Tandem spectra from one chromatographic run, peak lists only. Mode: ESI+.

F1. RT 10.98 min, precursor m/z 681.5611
(127.076 2)  (183.097 2)  (239.162 2)  (268.127 2)  (283.230 2)  (283.263 6)  (284.266 5)  (285.269 4)  (329.216 2)  (337.103 28)  (338.108 5)  (339.119 3)  (365.136 66)  (366.137 17)  (367.140 2)  (371.253 2)  (399.209 3)  (401.225 5)  (402.238 3)  (678.542 2)  (679.548 24)  (681.563 100)

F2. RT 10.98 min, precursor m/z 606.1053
(117.095 23)  (157.121 17)  (175.132 32)  (233.177 14)  (273.185 11)  (291.213 12)  (313.202 9)  (319.187 94)  (320.193 19)  (365.136 11)  (389.249 26)  (409.262 10)  (438.286 13)  (445.279 13)  (447.293 23)  (448.302 13)  (496.328 9)  (505.331 24)  (506.331 11)  (563.373 21)  (603.455 100)  (604.457 50)

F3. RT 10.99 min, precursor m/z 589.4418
(93.072 3)  (119.086 3)  (159.124 2)  (199.178 3)  (217.120 3)  (227.200 2)  (245.153 2)  (275.166 3)  (277.147 4)  (303.159 2)  (303.194 3)  (305.139 5)  (305.171 100)  (306.173 17)  (319.193 2)  (333.204 6)  (337.093 2)  (587.463 5)  (587.545 5)  (589.444 31)

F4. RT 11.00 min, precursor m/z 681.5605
(141.090 2)  (145.098 2)  (153.121 1)  (261.108 1)  (273.178 1)  (283.268 2)  (284.261 3)  (285.254 2)  (337.103 25)  (338.102 4)  (339.103 2)  (365.135 64)  (366.137 21)  (367.144 2)  (369.236 2)  (397.261 2)  (399.208 2)  (401.231 5)  (427.210 1)  (678.523 2)  (679.545 19)  (681.561 100)

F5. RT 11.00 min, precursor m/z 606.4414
(117.090 15)  (175.133 34)  (186.123 21)  (211.092 13)  (215.144 12)  (233.172 34)  (313.202 15)  (319.187 95)  (320.188 20)  (371.240 12)  (380.750 11)  (389.251 29)  (409.267 14)  (438.789 12)  (447.299 24)  (448.290 10)  (503.316 17)  (505.335 18)  (563.375 25)  (564.378 9)  (603.460 100)  (604.458 67)

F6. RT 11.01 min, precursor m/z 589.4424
(217.114 3)  (248.214 4)  (261.227 3)  (277.140 3)  (279.149 3)  (283.269 9)  (284.261 3)  (303.154 5)  (303.191 4)  (305.170 100)  (306.132 3)  (306.172 13)  (307.174 4)  (313.271 3)  (319.189 3)  (333.199 8)  (570.473 3)  (586.428 3)  (587.433 10)  (587.474 4)  (587.549 8)  (589.444 44)

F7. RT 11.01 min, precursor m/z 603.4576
(145.100 4)  (163.151 3)  (175.133 8)  (255.151 3)  (297.276 3)  (307.184 3)  (317.171 44)  (318.174 6)  (319.187 100)  (320.189 30)  (321.195 3)  (365.126 7)  (389.249 8)  (409.262 3)  (447.289 9)  (505.340 10)  (506.337 3)  (561.406 3)  (563.379 7)  (564.379 3)  (601.452 9)  (603.459 35)

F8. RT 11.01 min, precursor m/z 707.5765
(111.080 3)  (118.095 3)  (133.082 6)  (145.100 3)  (151.110 4)  (183.099 3)  (193.093 3)  (227.200 4)  (309.274 14)  (310.280 13)  (311.293 13)  (312.294 5)  (363.250 4)  (365.135 83)  (366.141 12)  (367.140 6)  (385.231 5)  (704.489 4)  (705.475 5)  (705.520 4)  (705.559 9)  (707.576 100)

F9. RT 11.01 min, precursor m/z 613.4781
(155.102 11)  (167.105 17)  (176.112 16)  (216.206 14)  (233.115 17)  (234.122 11)  (317.173 17)  (327.188 48)  (327.227 13)  (329.208 100)  (330.216 36)  (359.221 29)  (411.364 24)  (412.362 11)  (609.407 16)  (609.754 11)  (610.075 39)  (610.419 15)  (610.745 24)  (611.077 13)  (611.478 39)  (611.543 11)

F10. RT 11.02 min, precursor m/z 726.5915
(117.093 6)  (157.123 5)  (175.128 11)  (215.149 4)  (283.263 4)  (385.228 4)  (389.257 4)  (409.266 4)  (438.284 5)  (438.788 5)  (441.310 7)  (447.292 6)  (467.296 5)  (496.322 3)  (503.333 3)  (505.329 5)  (525.355 4)  (563.375 5)  (621.416 6)  (723.575 23)  (724.576 20)  (726.592 100)

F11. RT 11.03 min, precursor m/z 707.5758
(107.087 3)  (109.101 3)  (119.087 4)  (205.105 3)  (211.098 3)  (227.202 3)  (247.158 3)  (283.261 6)  (301.175 3)  (309.271 8)  (310.281 4)  (311.285 6)  (312.295 4)  (337.096 3)  (365.135 72)  (366.139 15)  (389.262 2)  (641.471 4)  (704.498 4)  (705.543 11)  (705.628 3)  (707.577 100)

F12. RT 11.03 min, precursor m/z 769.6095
(83.048 3)  (115.077 5)  (117.089 5)  (121.099 3)  (138.131 3)  (195.131 3)  (223.131 3)  (233.077 3)  (283.262 18)  (284.264 15)  (285.274 3)  (315.284 4)  (337.117 3)  (485.284 5)  (516.398 3)  (765.570 10)  (765.661 4)  (766.486 3)  (766.575 12)  (766.663 3)  (767.596 58)  (769.616 100)

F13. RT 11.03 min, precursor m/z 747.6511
(227.200 2)  (262.256 2)  (263.253 4)  (309.277 100)  (310.283 21)  (311.285 10)  (365.133 3)  (744.533 3)  (745.531 6)  (747.653 2)

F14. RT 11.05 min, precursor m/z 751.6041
(111.117 4)  (124.087 2)  (133.087 3)  (164.919 3)  (183.181 2)  (193.124 2)  (209.153 4)  (216.078 2)  (227.200 27)  (228.205 6)  (281.247 2)  (309.279 8)  (310.279 9)  (311.289 9)  (312.296 3)  (313.279 2)  (735.629 3)  (748.560 3)  (749.489 3)  (749.542 8)  (749.638 4)  (751.605 100)

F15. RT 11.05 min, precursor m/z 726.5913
(115.075 3)  (137.095 4)  (262.247 5)  (284.263 5)  (342.221 6)  (351.219 3)  (387.231 4)  (389.251 5)  (438.793 4)  (441.303 4)  (447.289 10)  (467.305 7)  (469.293 4)  (487.334 4)  (496.328 9)  (496.830 7)  (656.487 4)  (657.503 7)  (679.455 6)  (723.573 38)  (724.568 28)  (726.590 100)

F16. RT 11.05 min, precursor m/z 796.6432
(89.062 5)  (127.110 8)  (177.116 7)  (227.199 100)  (228.204 17)  (229.206 5)  (243.222 5)  (260.240 7)  (283.163 5)  (310.294 7)  (311.294 6)  (312.290 5)  (315.286 5)  (329.208 6)  (337.110 8)  (338.108 4)  (365.133 5)  (445.284 6)  (513.318 5)  (775.591 5)  (793.617 7)  (796.634 49)

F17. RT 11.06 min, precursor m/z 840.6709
(135.117 5)  (141.163 5)  (177.112 5)  (183.172 5)  (183.207 5)  (227.199 100)  (228.203 20)  (255.226 4)  (283.266 10)  (296.193 5)  (309.272 5)  (410.264 5)  (498.405 5)  (574.362 4)  (601.435 4)  (784.218 5)  (836.620 5)  (837.578 9)  (837.650 8)  (838.613 6)  (838.669 8)  (840.661 26)

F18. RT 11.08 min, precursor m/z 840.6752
(133.098 3)  (177.111 3)  (187.146 3)  (223.110 3)  (227.200 100)  (228.204 12)  (229.160 3)  (235.159 3)  (271.220 5)  (283.259 4)  (423.358 3)  (538.379 3)  (557.334 3)  (643.445 3)  (794.585 3)  (834.139 3)  (836.618 3)  (837.563 9)  (837.660 7)  (838.582 3)  (838.627 3)  (840.673 43)

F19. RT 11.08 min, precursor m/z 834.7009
(133.080 7)  (183.211 8)  (185.137 6)  (243.213 11)  (297.279 12)  (307.185 6)  (309.278 100)  (310.279 14)  (315.283 8)  (365.138 8)  (510.353 7)  (549.446 7)  (563.375 6)  (582.379 6)  (652.596 7)  (764.557 37)  (765.574 27)  (766.577 6)  (831.610 11)  (831.680 11)  (832.674 6)  (834.704 34)

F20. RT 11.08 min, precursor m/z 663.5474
(125.076 7)  (151.110 7)  (153.090 6)  (161.127 7)  (165.092 7)  (175.143 7)  (195.133 7)  (227.201 6)  (310.286 6)  (311.292 19)  (312.292 7)  (321.190 8)  (331.032 7)  (338.207 8)  (351.123 12)  (387.246 6)  (603.459 7)  (659.478 7)  (660.486 9)  (661.473 17)  (661.521 8)  (663.553 100)

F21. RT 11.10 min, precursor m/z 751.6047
(107.088 2)  (135.116 3)  (167.106 2)  (203.106 2)  (210.110 2)  (227.199 43)  (227.252 2)  (228.202 7)  (231.138 2)  (231.165 2)  (267.160 3)  (295.267 4)  (307.261 2)  (309.277 5)  (310.281 8)  (311.285 7)  (318.185 2)  (496.843 2)  (748.562 3)  (749.564 4)  (749.597 4)  (751.602 100)

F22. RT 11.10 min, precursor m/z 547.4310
(124.084 6)  (165.054 12)  (199.170 19)  (213.127 7)  (223.127 12)  (233.110 24)  (234.114 5)  (235.129 100)  (236.134 13)  (253.147 7)  (261.146 6)  (263.161 20)  (264.260 7)  (271.246 5)  (298.345 7)  (337.102 10)  (338.103 7)  (347.016 5)  (427.295 6)  (429.335 7)  (545.412 37)  (547.432 69)

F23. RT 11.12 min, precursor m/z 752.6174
(117.093 4)  (123.081 3)  (133.102 3)  (151.040 3)  (151.115 4)  (227.200 100)  (228.205 9)  (229.206 3)  (247.240 3)  (263.177 3)  (271.220 3)  (295.262 3)  (335.180 4)  (453.304 4)  (467.273 3)  (469.285 4)  (471.299 6)  (732.496 3)  (748.574 5)  (749.590 5)  (749.666 3)  (752.608 59)

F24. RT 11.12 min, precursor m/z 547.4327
(99.044 9)  (147.126 7)  (175.117 9)  (177.053 7)  (233.074 6)  (234.119 6)  (235.130 100)  (236.129 13)  (237.135 6)  (245.215 8)  (261.143 13)  (262.155 10)  (263.158 7)  (328.704 9)  (337.103 13)  (338.108 15)  (340.271 7)  (505.307 6)  (544.553 8)  (545.366 7)  (545.418 25)  (547.429 73)

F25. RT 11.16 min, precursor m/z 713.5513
(85.104 11)  (142.089 10)  (151.109 14)  (245.113 11)  (271.191 11)  (307.260 13)  (323.258 48)  (329.224 10)  (403.239 21)  (429.265 14)  (431.273 14)  (457.297 12)  (599.430 10)  (627.493 13)  (645.451 40)  (647.452 10)  (709.590 17)  (710.551 13)  (710.600 23)  (711.534 24)  (711.587 13)  (713.551 100)

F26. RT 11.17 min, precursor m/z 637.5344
(83.086 2)  (97.062 2)  (120.093 2)  (121.066 2)  (128.078 2)  (134.090 2)  (141.144 2)  (149.140 2)  (207.142 2)  (209.119 6)  (283.262 3)  (284.263 3)  (325.198 5)  (326.194 3)  (337.113 3)  (343.211 3)  (383.210 2)  (385.233 3)  (634.499 5)  (635.519 31)  (635.735 2)  (637.533 100)

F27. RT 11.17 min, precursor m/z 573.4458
(109.065 3)  (127.079 4)  (135.080 3)  (135.119 4)  (151.148 4)  (181.079 3)  (215.187 4)  (261.145 100)  (262.148 13)  (289.174 23)  (290.175 3)  (291.154 3)  (303.194 4)  (310.211 4)  (312.309 3)  (317.199 3)  (337.103 7)  (365.133 8)  (411.363 25)  (412.359 6)  (413.363 4)  (573.444 53)

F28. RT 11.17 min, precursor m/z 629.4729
(107.085 6)  (115.074 5)  (233.074 8)  (275.162 6)  (283.259 100)  (284.266 7)  (307.260 20)  (309.276 6)  (315.147 9)  (317.177 7)  (317.203 8)  (319.188 13)  (325.195 9)  (343.174 8)  (345.209 12)  (347.218 13)  (373.237 17)  (467.800 7)  (621.407 7)  (626.445 5)  (627.451 19)  (629.468 54)

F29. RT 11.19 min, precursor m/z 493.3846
(104.007 5)  (109.064 7)  (124.118 5)  (147.118 5)  (148.082 5)  (160.116 5)  (166.156 6)  (185.139 5)  (223.126 4)  (251.044 6)  (269.135 33)  (270.139 6)  (307.920 4)  (355.125 4)  (357.233 5)  (381.259 66)  (381.372 6)  (382.265 20)  (383.260 11)  (493.382 100)

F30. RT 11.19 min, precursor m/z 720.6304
(283.263 100)  (284.264 19)  (307.261 13)  (309.278 3)  (411.360 2)  (447.292 3)  (717.526 2)  (718.533 2)  (720.632 4)

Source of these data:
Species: Homo sapiens
Instrument: maXis
Study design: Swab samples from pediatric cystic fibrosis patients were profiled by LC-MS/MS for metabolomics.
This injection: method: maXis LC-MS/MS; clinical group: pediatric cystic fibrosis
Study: Pediatric CF samples
